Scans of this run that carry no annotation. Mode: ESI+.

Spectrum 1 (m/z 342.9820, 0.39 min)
| m/z (Th) | abundance |
| ----- | ----- |
| 97.0783 | 10 |
| 128.9001 | 10 |
| 139.0090 | 10 |
| 147.1615 | 10 |
| 181.0658 | 10 |
| 183.0721 | 10 |
| 217.9668 | 10 |
| 224.0212 | 9 |
| 224.1579 | 9 |
| 225.1944 | 9 |
| 234.8708 | 9 |
| 236.1714 | 10 |
| 240.2339 | 10 |
| 254.7223 | 10 |
| 255.0903 | 20 |
| 256.0924 | 10 |
| 283.3418 | 10 |
| 337.0656 | 100 |

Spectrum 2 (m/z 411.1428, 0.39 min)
| m/z (Th) | abundance |
| ----- | ----- |
| 80.9023 | 25 |
| 121.0472 | 25 |
| 136.0671 | 50 |
| 161.0789 | 25 |
| 163.8141 | 25 |
| 185.1430 | 25 |
| 198.0501 | 25 |
| 251.7189 | 21 |
| 252.0713 | 21 |
| 261.0300 | 50 |
| 278.0254 | 25 |
| 289.0692 | 100 |
| 291.0559 | 25 |
| 312.0182 | 25 |
| 337.2901 | 50 |
| 343.4141 | 25 |
| 383.0869 | 25 |
| 411.1473 | 100 |

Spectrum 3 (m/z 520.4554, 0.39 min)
| m/z (Th) | abundance |
| ----- | ----- |
| 46.0702 | 4 |
| 166.9570 | 4 |
| 264.2665 | 4 |
| 351.3295 | 13 |
| 363.1656 | 4 |
| 366.3973 | 4 |
| 374.6589 | 4 |
| 377.3513 | 4 |
| 390.3942 | 4 |
| 391.2138 | 4 |
| 411.1359 | 4 |
| 417.3801 | 13 |
| 420.2678 | 4 |
| 454.1759 | 4 |
| 464.3919 | 9 |
| 464.7251 | 4 |
| 473.4456 | 46 |
| 520.4543 | 100 |

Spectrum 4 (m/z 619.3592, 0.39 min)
| m/z (Th) | abundance |
| ----- | ----- |
| 47.9520 | 7 |
| 71.0725 | 7 |
| 81.0718 | 7 |
| 97.1005 | 7 |
| 109.1007 | 14 |
| 121.9147 | 7 |
| 123.1155 | 7 |
| 135.1196 | 14 |
| 147.1206 | 14 |
| 149.1389 | 14 |
| 161.1378 | 35 |
| 219.2197 | 14 |
| 250.9970 | 76 |
| 257.2407 | 21 |
| 369.3705 | 100 |
| 407.3490 | 14 |
| 520.4703 | 28 |
| 521.4679 | 14 |

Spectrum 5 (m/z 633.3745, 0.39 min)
| m/z (Th) | abundance |
| ----- | ----- |
| 107.0872 | 5 |
| 109.0992 | 5 |
| 111.1210 | 5 |
| 159.1175 | 5 |
| 161.1431 | 8 |
| 177.1705 | 5 |
| 215.1830 | 8 |
| 223.9812 | 8 |
| 250.9970 | 87 |
| 265.0118 | 47 |
| 365.3382 | 24 |
| 369.3705 | 14 |
| 383.3455 | 26 |
| 561.2892 | 17 |
| 579.3181 | 19 |
| 588.3234 | 51 |
| 592.3424 | 14 |
| 606.3210 | 100 |

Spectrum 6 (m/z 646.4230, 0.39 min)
| m/z (Th) | abundance |
| ----- | ----- |
| 50.0433 | 6 |
| 73.9131 | 6 |
| 163.9688 | 6 |
| 220.0820 | 6 |
| 229.1916 | 6 |
| 253.1949 | 6 |
| 262.9089 | 6 |
| 265.0210 | 6 |
| 288.8590 | 6 |
| 369.3678 | 17 |
| 379.3222 | 35 |
| 383.3482 | 11 |
| 520.4575 | 11 |
| 548.4384 | 100 |
| 561.2826 | 11 |
| 566.4653 | 11 |
| 588.3132 | 11 |
| 606.3245 | 23 |

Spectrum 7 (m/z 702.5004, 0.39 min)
| m/z (Th) | abundance |
| ----- | ----- |
| 64.0358 | 18 |
| 126.1214 | 18 |
| 146.1913 | 18 |
| 194.1926 | 18 |
| 196.0418 | 18 |
| 224.7728 | 18 |
| 227.8171 | 18 |
| 342.9819 | 18 |
| 351.3480 | 18 |
| 363.8622 | 18 |
| 379.3086 | 18 |
| 407.0115 | 18 |
| 424.2270 | 18 |
| 428.2659 | 18 |
| 429.0748 | 18 |
| 476.5483 | 18 |
| 480.1569 | 18 |
| 548.4680 | 100 |

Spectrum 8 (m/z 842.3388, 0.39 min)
| m/z (Th) | abundance |
| ----- | ----- |
| 84.0186 | 15 |
| 132.0384 | 15 |
| 144.9670 | 15 |
| 169.0610 | 15 |
| 169.7890 | 15 |
| 207.2565 | 15 |
| 243.7274 | 15 |
| 358.1826 | 15 |
| 368.2774 | 15 |
| 369.3705 | 30 |
| 469.3355 | 15 |
| 471.8537 | 15 |
| 473.9809 | 100 |
| 523.4756 | 15 |
| 600.2803 | 15 |
| 627.1846 | 15 |
| 636.8050 | 15 |
| 648.0146 | 15 |

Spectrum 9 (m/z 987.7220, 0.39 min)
| m/z (Th) | abundance |
| ----- | ----- |
| 120.9097 | 50 |
| 229.8132 | 50 |
| 234.8321 | 50 |
| 250.9725 | 50 |
| 273.0425 | 50 |
| 302.9032 | 50 |
| 321.8934 | 50 |
| 343.6693 | 50 |
| 344.3497 | 50 |
| 357.2549 | 50 |
| 400.2634 | 100 |
| 427.0656 | 50 |
| 450.7023 | 50 |
| 489.8037 | 50 |
| 494.5303 | 50 |
| 498.9185 | 50 |
| 509.6961 | 50 |
| 987.7270 | 100 |

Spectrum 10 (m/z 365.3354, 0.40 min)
| m/z (Th) | abundance |
| ----- | ----- |
| 79.0501 | 40 |
| 81.0644 | 40 |
| 95.0790 | 40 |
| 105.0598 | 40 |
| 107.0846 | 40 |
| 109.0935 | 40 |
| 121.0963 | 40 |
| 133.1005 | 40 |
| 135.1103 | 40 |
| 143.0816 | 40 |
| 145.0940 | 40 |
| 147.1069 | 80 |
| 159.1062 | 100 |
| 161.1263 | 40 |
| 171.1051 | 40 |
| 173.1276 | 40 |
| 199.1326 | 40 |
| 203.1666 | 40 |

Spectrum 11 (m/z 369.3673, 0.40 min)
| m/z (Th) | abundance |
| ----- | ----- |
| 69.0738 | 17 |
| 71.0868 | 17 |
| 81.0730 | 31 |
| 83.0873 | 38 |
| 93.0717 | 22 |
| 95.0864 | 55 |
| 97.1032 | 30 |
| 105.0767 | 17 |
| 109.1036 | 84 |
| 133.1015 | 31 |
| 135.1212 | 47 |
| 147.1206 | 80 |
| 149.1389 | 24 |
| 161.1378 | 100 |
| 175.1560 | 29 |
| 201.1694 | 22 |
| 247.2593 | 22 |
| 369.3651 | 60 |

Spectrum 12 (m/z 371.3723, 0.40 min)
| m/z (Th) | abundance |
| ----- | ----- |
| 55.0552 | 11 |
| 57.0734 | 11 |
| 71.0880 | 11 |
| 83.0565 | 11 |
| 95.0877 | 16 |
| 97.1060 | 11 |
| 101.0634 | 36 |
| 105.0724 | 11 |
| 111.0499 | 16 |
| 129.0565 | 100 |
| 135.1196 | 11 |
| 137.1331 | 11 |
| 147.1223 | 16 |
| 161.1396 | 21 |
| 175.1560 | 11 |
| 177.1631 | 11 |
| 267.0082 | 16 |
| 369.3651 | 16 |

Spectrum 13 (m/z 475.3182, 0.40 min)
| m/z (Th) | abundance |
| ----- | ----- |
| 251.0527 | 7 |
| 307.1199 | 28 |
| 363.1870 | 100 |
| 419.2513 | 8 |

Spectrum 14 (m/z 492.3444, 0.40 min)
| m/z (Th) | abundance |
| ----- | ----- |
| 307.1199 | 16 |
| 363.1843 | 100 |
| 419.2513 | 53 |
| 475.3066 | 13 |

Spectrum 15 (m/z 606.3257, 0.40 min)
| m/z (Th) | abundance |
| ----- | ----- |
| 132.1078 | 10 |
| 307.1174 | 10 |
| 312.0580 | 7 |
| 363.1870 | 100 |
| 363.3182 | 10 |
| 381.3285 | 23 |
| 419.2427 | 68 |
| 475.3097 | 17 |
| 561.3026 | 86 |
| 577.3072 | 7 |
| 579.3079 | 48 |
| 588.3064 | 37 |

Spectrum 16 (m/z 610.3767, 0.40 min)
| m/z (Th) | abundance |
| ----- | ----- |
| 73.0457 | 5 |
| 136.0638 | 100 |
| 147.0694 | 11 |
| 221.0902 | 21 |
| 267.0060 | 7 |
| 281.0565 | 13 |
| 355.0854 | 88 |
| 371.1120 | 5 |
| 401.0201 | 5 |
| 415.0606 | 7 |
| 561.2859 | 5 |
| 606.3245 | 5 |

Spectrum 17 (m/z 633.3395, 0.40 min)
| m/z (Th) | abundance |
| ----- | ----- |
| 127.1129 | 4 |
| 136.0687 | 11 |
| 159.1193 | 4 |
| 161.1324 | 4 |
| 163.1564 | 4 |
| 175.1523 | 4 |
| 177.1705 | 4 |
| 201.1754 | 4 |
| 250.9992 | 53 |
| 265.0164 | 12 |
| 355.0880 | 11 |
| 365.3328 | 24 |
| 383.3482 | 23 |
| 561.2993 | 18 |
| 579.3113 | 20 |
| 588.3132 | 44 |
| 606.3245 | 100 |
| 615.3275 | 6 |

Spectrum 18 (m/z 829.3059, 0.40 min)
| m/z (Th) | abundance |
| ----- | ----- |
| 47.0348 | 11 |
| 73.0145 | 22 |
| 92.0846 | 11 |
| 107.9207 | 11 |
| 129.0454 | 11 |
| 165.1045 | 11 |
| 168.8162 | 11 |
| 183.8449 | 11 |
| 201.1734 | 11 |
| 383.3427 | 54 |
| 561.3059 | 22 |
| 579.3248 | 22 |
| 588.3201 | 22 |
| 606.3210 | 54 |
| 784.2832 | 65 |
| 802.2812 | 60 |
| 811.2867 | 43 |
| 829.3068 | 100 |

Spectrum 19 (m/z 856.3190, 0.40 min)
| m/z (Th) | abundance |
| ----- | ----- |
| 102.9554 | 9 |
| 177.1836 | 9 |
| 206.1976 | 9 |
| 233.1874 | 9 |
| 245.8603 | 9 |
| 257.7887 | 9 |
| 298.0675 | 9 |
| 327.7748 | 9 |
| 334.9763 | 9 |
| 337.7600 | 9 |
| 355.1304 | 9 |
| 355.3396 | 9 |
| 473.9655 | 26 |
| 802.3011 | 17 |
| 811.3067 | 43 |
| 829.3189 | 100 |
| 838.3158 | 26 |
| 856.3195 | 50 |

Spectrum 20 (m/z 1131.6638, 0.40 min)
| m/z (Th) | abundance |
| ----- | ----- |
| 49.9648 | 2 |
| 148.1879 | 2 |
| 178.8168 | 2 |
| 187.0294 | 2 |
| 189.9022 | 2 |
| 198.2321 | 2 |
| 208.0665 | 2 |
| 212.8105 | 2 |
| 251.0037 | 5 |
| 494.1803 | 5 |
| 606.3176 | 31 |
| 615.3135 | 5 |
| 633.3412 | 39 |
| 883.9822 | 5 |
| 1033.6583 | 5 |
| 1051.6876 | 5 |
| 1113.6882 | 5 |
| 1131.6666 | 100 |

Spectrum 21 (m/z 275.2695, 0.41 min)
| m/z (Th) | abundance |
| ----- | ----- |
| 106.0618 | 100 |
| 123.0433 | 100 |
| 175.8881 | 100 |
| 180.9278 | 86 |
| 183.0283 | 86 |
| 183.1557 | 86 |
| 185.0855 | 86 |
| 187.8026 | 86 |
| 188.0222 | 86 |
| 190.0587 | 86 |
| 194.0726 | 100 |
| 194.8369 | 86 |
| 195.2196 | 86 |
| 196.1927 | 86 |
| 196.9947 | 86 |
| 199.0057 | 86 |
| 201.0170 | 86 |
| 227.9229 | 100 |

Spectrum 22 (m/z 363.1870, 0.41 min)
| m/z (Th) | abundance |
| ----- | ----- |
| 57.0702 | 20 |
| 89.0619 | 20 |
| 107.0858 | 20 |
| 113.0508 | 20 |
| 120.0597 | 20 |
| 123.0563 | 20 |
| 145.0974 | 20 |
| 157.1083 | 40 |
| 168.8308 | 20 |
| 173.1345 | 20 |
| 211.1572 | 20 |
| 234.8278 | 17 |
| 251.0527 | 100 |
| 264.8997 | 20 |
| 267.2242 | 20 |
| 275.7710 | 20 |
| 307.1273 | 40 |
| 330.1377 | 20 |

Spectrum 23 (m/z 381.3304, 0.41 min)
| m/z (Th) | abundance |
| ----- | ----- |
| 69.0692 | 67 |
| 81.0743 | 67 |
| 93.0744 | 67 |
| 105.0738 | 67 |
| 119.0838 | 67 |
| 127.1193 | 67 |
| 135.0575 | 33 |
| 137.1380 | 33 |
| 143.0882 | 67 |
| 145.1092 | 67 |
| 149.1423 | 67 |
| 159.1193 | 100 |
| 161.1360 | 67 |
| 199.1612 | 100 |
| 227.1854 | 67 |
| 241.2064 | 67 |
| 255.2295 | 67 |
| 363.3316 | 67 |

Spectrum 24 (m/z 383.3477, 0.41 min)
| m/z (Th) | abundance |
| ----- | ----- |
| 71.0500 | 36 |
| 79.0560 | 27 |
| 81.0705 | 27 |
| 109.1051 | 42 |
| 119.0869 | 31 |
| 121.1029 | 66 |
| 123.1187 | 27 |
| 127.1114 | 82 |
| 135.1212 | 76 |
| 147.1240 | 60 |
| 149.1372 | 38 |
| 159.1228 | 31 |
| 161.1360 | 100 |
| 163.1528 | 27 |
| 175.1579 | 27 |
| 189.1689 | 27 |
| 201.1714 | 37 |
| 365.3301 | 42 |

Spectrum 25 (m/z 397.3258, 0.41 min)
| m/z (Th) | abundance |
| ----- | ----- |
| 71.0500 | 25 |
| 83.0514 | 25 |
| 87.1046 | 25 |
| 105.0753 | 25 |
| 115.1404 | 50 |
| 121.1075 | 25 |
| 127.1129 | 25 |
| 133.1080 | 25 |
| 135.1245 | 50 |
| 145.1092 | 50 |
| 153.1316 | 50 |
| 161.1360 | 50 |
| 175.1579 | 50 |
| 213.1736 | 50 |
| 215.1809 | 50 |
| 253.2150 | 50 |
| 365.3328 | 50 |
| 383.3427 | 100 |

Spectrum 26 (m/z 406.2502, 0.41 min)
| m/z (Th) | abundance |
| ----- | ----- |
| 57.0734 | 33 |
| 153.0794 | 33 |
| 204.1142 | 33 |
| 220.1050 | 33 |
| 256.8261 | 33 |
| 266.2464 | 33 |
| 271.0861 | 29 |
| 276.1866 | 29 |
| 278.7664 | 29 |
| 279.1537 | 29 |
| 279.9385 | 29 |
| 304.1862 | 67 |
| 322.1860 | 100 |
| 344.3575 | 33 |
| 361.0449 | 33 |
| 365.1797 | 33 |
| 388.2119 | 33 |
| 397.3278 | 33 |

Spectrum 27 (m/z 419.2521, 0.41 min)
| m/z (Th) | abundance |
| ----- | ----- |
| 43.0526 | 11 |
| 47.0695 | 11 |
| 57.0713 | 55 |
| 60.0141 | 11 |
| 71.0856 | 100 |
| 85.1094 | 44 |
| 89.0593 | 11 |
| 133.0885 | 22 |
| 149.0308 | 55 |
| 151.1036 | 11 |
| 152.1003 | 11 |
| 165.8366 | 11 |
| 170.0253 | 11 |
| 197.0506 | 11 |
| 251.0527 | 64 |
| 307.1248 | 55 |
| 363.1950 | 44 |
| 402.0706 | 22 |

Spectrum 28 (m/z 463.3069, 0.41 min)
| m/z (Th) | abundance |
| ----- | ----- |
| 51.0073 | 50 |
| 71.0844 | 50 |
| 73.0493 | 50 |
| 100.0543 | 50 |
| 109.1095 | 50 |
| 118.0998 | 50 |
| 121.1029 | 50 |
| 133.1031 | 100 |
| 135.1228 | 50 |
| 147.0694 | 50 |
| 149.0256 | 50 |
| 149.1337 | 50 |
| 151.1520 | 50 |
| 157.1012 | 50 |
| 307.1297 | 100 |
| 341.0404 | 100 |
| 365.3355 | 100 |
| 440.8542 | 100 |

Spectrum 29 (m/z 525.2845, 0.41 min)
| m/z (Th) | abundance |
| ----- | ----- |
| 127.9668 | 25 |
| 142.9419 | 100 |
| 248.8286 | 25 |
| 324.8072 | 21 |
| 325.8972 | 21 |
| 326.1307 | 21 |
| 333.7326 | 21 |
| 335.3494 | 21 |
| 335.9957 | 21 |
| 337.1688 | 21 |
| 337.8866 | 21 |
| 339.8061 | 21 |
| 340.2337 | 21 |
| 413.7503 | 25 |
| 427.3705 | 25 |
| 488.1846 | 25 |
| 507.2433 | 25 |
| 525.2907 | 50 |

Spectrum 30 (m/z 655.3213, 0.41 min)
| m/z (Th) | abundance |
| ----- | ----- |
| 142.9403 | 7 |
| 174.8511 | 7 |
| 210.0314 | 7 |
| 214.9583 | 7 |
| 272.9799 | 100 |
| 295.0568 | 7 |
| 308.0565 | 7 |
| 414.2107 | 7 |
| 428.0681 | 6 |
| 428.5044 | 6 |
| 431.6520 | 6 |
| 465.2858 | 6 |
| 468.8454 | 6 |
| 469.5212 | 6 |
| 525.3873 | 7 |
| 530.0621 | 7 |
| 593.4820 | 7 |
| 655.3297 | 55 |

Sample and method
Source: Homo sapiens
MS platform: ABI Sciex 6600 TripleTOF
Material: breast cancer cells
Strain: MCF-7
Genotype: YEATS7 knockdown
Run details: chromatography: Reversed phase; ACQUITY UPLC BEH Amide (100 x 2.1mm,1.7um); sample source: MCF-7 cell
Project: Untargeted metabolomic profile in control and YEATS4 knockdown MCF-7 cells
Repository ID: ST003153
